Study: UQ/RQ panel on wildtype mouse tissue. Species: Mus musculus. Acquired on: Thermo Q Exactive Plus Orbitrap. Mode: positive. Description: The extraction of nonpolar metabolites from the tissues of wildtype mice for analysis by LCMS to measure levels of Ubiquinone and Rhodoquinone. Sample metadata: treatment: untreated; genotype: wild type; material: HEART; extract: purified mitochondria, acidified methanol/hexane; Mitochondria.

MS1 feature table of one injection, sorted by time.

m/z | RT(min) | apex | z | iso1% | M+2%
909.706 | 7.20 | 3.3e4 | 1 | 59 | -
888.806 | 7.20 | 2.3e4 | - | - | -
920.708 | 7.20 | 2.2e4 | - | - | -
935.716 | 7.20 | 2.0e4 | - | - | -
677.494 | 7.20 | 1.9e4 | - | - | -
937.721 | 7.20 | 1.7e4 | - | - | -
705.512 | 7.20 | 1.7e4 | - | - | -
746.565 | 7.20 | 1.5e4 | - | - | -
661.512 | 7.23 | 2.0e4 | - | - | -
883.702 | 7.23 | 1.9e4 | 1 | 82 | -
731.496 | 7.23 | 1.5e4 | - | - | -
893.714 | 7.24 | 3.0e4 | 1 | 68 | -
922.730 | 7.24 | 2.5e4 | - | - | -
862.787 | 7.24 | 2.1e4 | 1 | 61 | -
889.813 | 7.24 | 1.6e4 | - | - | -
935.707 | 7.26 | 1.7e4 | - | - | -
797.535 | 7.26 | 1.4e4 | 1 | 52 | -
693.474 | 7.28 | 1.6e4 | - | - | -
870.714 | 7.28 | 1.6e4 | - | - | -
867.744 | 7.28 | 1.5e4 | - | - | -
639.604 | 7.28 | 1.5e4 | - | - | -
907.647 | 7.29 | 1.5e4 | - | - | -
726.453 | 7.32 | 1.8e4 | - | - | -
656.525 | 7.32 | 1.5e4 | - | - | -
858.672 | 7.32 | 1.5e4 | - | - | -
659.511 | 7.33 | 1.4e4 | - | - | -
673.536 | 7.36 | 1.7e4 | - | - | -
885.694 | 7.37 | 1.9e4 | - | - | -
909.687 | 7.37 | 1.9e4 | - | - | -
834.601 | 7.37 | 1.6e4 | - | - | -
700.552 | 7.37 | 1.6e4 | - | - | -
891.678 | 7.37 | 1.4e4 | - | - | -
774.572 | 7.38 | 1.7e4 | - | - | -
836.585 | 7.38 | 1.6e4 | - | - | -
649.437 | 7.41 | 1.9e4 | - | - | -
643.522 | 7.41 | 1.7e4 | - | - | -
601.467 | 7.43 | 2.0e4 | - | - | -
731.498 | 7.43 | 1.5e4 | - | - | -
746.556 | 7.44 | 1.7e4 | - | - | -
661.510 | 7.44 | 1.7e4 | - | - | -
656.519 | 7.44 | 1.5e4 | - | - | -
991.740 | 7.45 | 1.5e4 | - | - | -
645.503 | 7.46 | 2.2e4 | - | - | -
713.439 | 7.46 | 1.7e4 | - | - | -
733.554 | 7.46 | 1.4e4 | - | - | -
929.848 | 7.47 | 4.2e4 | - | - | -
700.561 | 7.47 | 1.6e4 | - | - | -
993.742 | 7.47 | 1.6e4 | - | - | -
934.793 | 7.48 | 3.1e4 | - | - | -
975.767 | 7.48 | 1.8e4 | - | - | -
954.854 | 7.48 | 1.6e4 | 1 | 89 | -
949.766 | 7.49 | 5.0e4 | 1 | 62 | -
689.528 | 7.49 | 2.1e4 | - | - | -
746.567 | 7.49 | 1.9e4 | - | - | -
854.578 | 7.49 | 1.7e4 | - | - | -
619.431 | 7.49 | 1.5e4 | - | - | -
951.787 | 7.49 | 1.4e4 | - | - | -
626.670 | 7.50 | 2.9e4 | - | - | -
832.644 | 7.50 | 1.5e4 | - | - | -
933.794 | 7.51 | 4.8e4 | - | - | -
965.725 | 7.51 | 3.1e4 | - | - | -
661.505 | 7.51 | 2.0e4 | - | - | -
967.722 | 7.51 | 1.9e4 | - | - | -
880.622 | 7.51 | 1.4e4 | - | - | -
679.483 | 7.52 | 3.4e4 | - | - | -
930.857 | 7.52 | 2.8e4 | 1 | 50 | -
774.448 | 7.52 | 2.3e4 | - | - | -
633.646 | 7.52 | 2.2e4 | - | - | -
863.618 | 7.52 | 2.0e4 | - | - | -
605.418 | 7.52 | 1.9e4 | - | - | -
911.710 | 7.52 | 1.7e4 | 1 | 66 | -
992.739 | 7.52 | 1.6e4 | - | - | -
707.489 | 7.52 | 1.5e4 | - | - | -
909.800 | 7.53 | 3.2e4 | - | - | -
835.577 | 7.53 | 2.2e4 | 1 | 76 | -
811.562 | 7.53 | 1.5e4 | - | - | -
939.708 | 7.55 | 3.0e4 | - | - | -
926.757 | 7.55 | 2.0e4 | - | - | -
904.837 | 7.56 | 5.6e4 | 1 | 35 | -
941.707 | 7.56 | 1.9e4 | - | - | -
883.780 | 7.57 | 4.1e4 | - | - | -
966.730 | 7.57 | 2.5e4 | - | - | -
917.709 | 7.57 | 1.9e4 | - | - | -
677.476 | 7.57 | 1.9e4 | - | - | -
836.591 | 7.57 | 1.8e4 | - | - | -
804.604 | 7.57 | 1.6e4 | - | - | -
943.720 | 7.57 | 1.5e4 | - | - | -
751.537 | 7.57 | 1.5e4 | - | - | -
704.518 | 7.58 | 2.2e4 | - | - | -
659.516 | 7.58 | 1.7e4 | - | - | -
643.516 | 7.58 | 1.6e4 | - | - | -
721.498 | 7.58 | 1.6e4 | - | - | -
786.601 | 7.58 | 1.4e4 | - | - | -
766.525 | 7.59 | 3.5e4 | 1 | 50 | -
717.556 | 7.59 | 1.6e4 | - | - | -
879.823 | 7.61 | 1.9e4 | - | - | -
920.700 | 7.61 | 1.7e4 | - | - | -
774.585 | 7.61 | 1.6e4 | - | - | -
643.526 | 7.62 | 1.4e4 | - | - | -
673.530 | 7.64 | 2.0e4 | - | - | -
719.546 | 7.64 | 1.8e4 | - | - | -
762.563 | 7.64 | 1.6e4 | - | - | -
702.528 | 7.65 | 2.1e4 | - | - | -
614.484 | 7.66 | 3.1e4 | - | - | -
642.508 | 7.66 | 2.6e4 | - | - | -
656.526 | 7.66 | 1.9e4 | - | - | -
666.466 | 7.66 | 1.7e4 | - | - | -
914.700 | 7.66 | 1.6e4 | - | - | -
913.705 | 7.67 | 2.7e4 | 1 | 61 | 66
940.712 | 7.67 | 2.2e4 | - | - | -
852.810 | 7.67 | 1.9e4 | - | - | -
777.581 | 7.67 | 1.6e4 | - | - | -
648.466 | 7.67 | 1.6e4 | - | - | -
749.549 | 7.67 | 1.5e4 | - | - | -
872.723 | 7.68 | 4.0e4 | 1 | 51 | -
649.442 | 7.68 | 1.9e4 | - | - | -
922.722 | 7.68 | 1.6e4 | - | - | -
819.596 | 7.68 | 1.6e4 | - | - | -
911.694 | 7.68 | 1.6e4 | - | - | -
726.463 | 7.68 | 1.5e4 | - | - | -
687.407 | 7.68 | 1.5e4 | - | - | -
775.579 | 7.68 | 1.5e4 | - | - | -
629.502 | 7.69 | 1.6e4 | - | - | -
814.649 | 7.69 | 1.5e4 | 1 | 53 | -
633.637 | 7.69 | 1.4e4 | - | - | -
751.524 | 7.71 | 1.9e4 | - | - | -
693.468 | 7.73 | 1.6e4 | - | - | -
710.506 | 7.75 | 1.8e4 | - | - | -
726.454 | 7.75 | 1.7e4 | - | - | -
790.580 | 7.75 | 1.4e4 | - | - | -
614.485 | 7.76 | 2.9e4 | - | - | -
673.527 | 7.77 | 1.6e4 | - | - | -
643.519 | 7.77 | 1.5e4 | - | - | -
911.704 | 7.78 | 1.5e4 | - | - | -
909.688 | 7.78 | 1.5e4 | - | - | -
601.472 | 7.82 | 2.0e4 | - | - | -
879.614 | 7.83 | 2.5e4 | - | - | -
717.561 | 7.83 | 1.7e4 | - | - | -
731.490 | 7.83 | 1.6e4 | - | - | -
818.462 | 7.83 | 1.5e4 | - | - | -
907.649 | 7.83 | 1.4e4 | - | - | -
887.698 | 7.83 | 1.4e4 | - | - | -
748.557 | 7.85 | 1.7e4 | - | - | -
700.551 | 7.87 | 1.5e4 | - | - | -
673.520 | 7.88 | 1.5e4 | - | - | -
909.688 | 7.89 | 1.7e4 | - | - | -
863.608 | 7.89 | 1.7e4 | - | - | -
640.590 | 7.90 | 4.3e4 | - | - | -
601.466 | 7.90 | 1.8e4 | - | - | -
638.616 | 7.91 | 4.5e4 | 1 | 54 | -
832.629 | 7.91 | 1.4e4 | - | - | -
879.622 | 7.92 | 3.1e4 | - | - | -
748.551 | 7.92 | 2.0e4 | - | - | -
793.601 | 7.93 | 1.9e4 | - | - | -
690.528 | 7.93 | 1.8e4 | - | - | -
705.513 | 7.93 | 1.6e4 | - | - | -
792.586 | 7.94 | 2.4e4 | - | - | -
817.454 | 7.95 | 3.5e4 | - | - | -
880.623 | 7.95 | 2.1e4 | - | - | -
832.636 | 7.95 | 1.5e4 | - | - | -
935.703 | 7.95 | 1.5e4 | 1 | 60 | -
610.613 | 7.96 | 5.6e4 | - | - | -
835.580 | 7.96 | 2.1e4 | - | - | -
911.717 | 7.96 | 1.9e4 | - | - | -
719.550 | 7.96 | 1.5e4 | - | - | -
863.623 | 7.97 | 1.5e4 | 1 | 69 | -
652.634 | 7.97 | 1.4e4 | - | - | -
738.533 | 8.00 | 1.5e4 | - | - | -
633.648 | 8.01 | 1.5e4 | - | - | -
788.607 | 8.02 | 1.6e4 | - | - | -
854.581 | 8.02 | 1.7e4 | - | - | -
884.684 | 8.02 | 1.4e4 | - | - | -
869.700 | 8.02 | 2.7e4 | 1 | 66 | -
896.726 | 8.02 | 2.6e4 | - | - | -
835.574 | 8.02 | 2.3e4 | 1 | 79 | -
909.689 | 8.02 | 2.1e4 | 1 | 75 | -
923.770 | 8.02 | 1.9e4 | - | - | -
937.729 | 8.02 | 1.8e4 | - | - | -
867.688 | 8.02 | 1.7e4 | - | - | -
883.683 | 8.02 | 1.6e4 | - | - | -
804.613 | 8.02 | 1.5e4 | - | - | -
750.524 | 8.02 | 2.4e4 | 1 | 76 | -
906.848 | 8.04 | 1.8e4 | - | - | -
690.531 | 8.04 | 1.8e4 | - | - | -
885.702 | 8.04 | 2.3e4 | - | - | -
854.572 | 8.04 | 1.6e4 | - | - | -
677.483 | 8.05 | 1.9e4 | - | - | -
911.716 | 8.05 | 1.8e4 | 1 | 60 | -
710.506 | 8.05 | 1.8e4 | - | - | -
907.657 | 8.05 | 1.8e4 | - | - | -
673.534 | 8.05 | 1.8e4 | - | - | -
757.464 | 8.05 | 1.5e4 | - | - | -
917.700 | 8.05 | 1.4e4 | - | - | -
880.618 | 8.05 | 1.9e4 | - | - | -
858.667 | 8.05 | 1.8e4 | - | - | -
724.520 | 8.05 | 1.5e4 | - | - | -
639.603 | 8.06 | 1.9e4 | - | - | -
721.493 | 8.06 | 1.5e4 | - | - | -
702.414 | 8.06 | 3.4e4 | - | - | -
643.520 | 8.06 | 1.6e4 | - | - | -
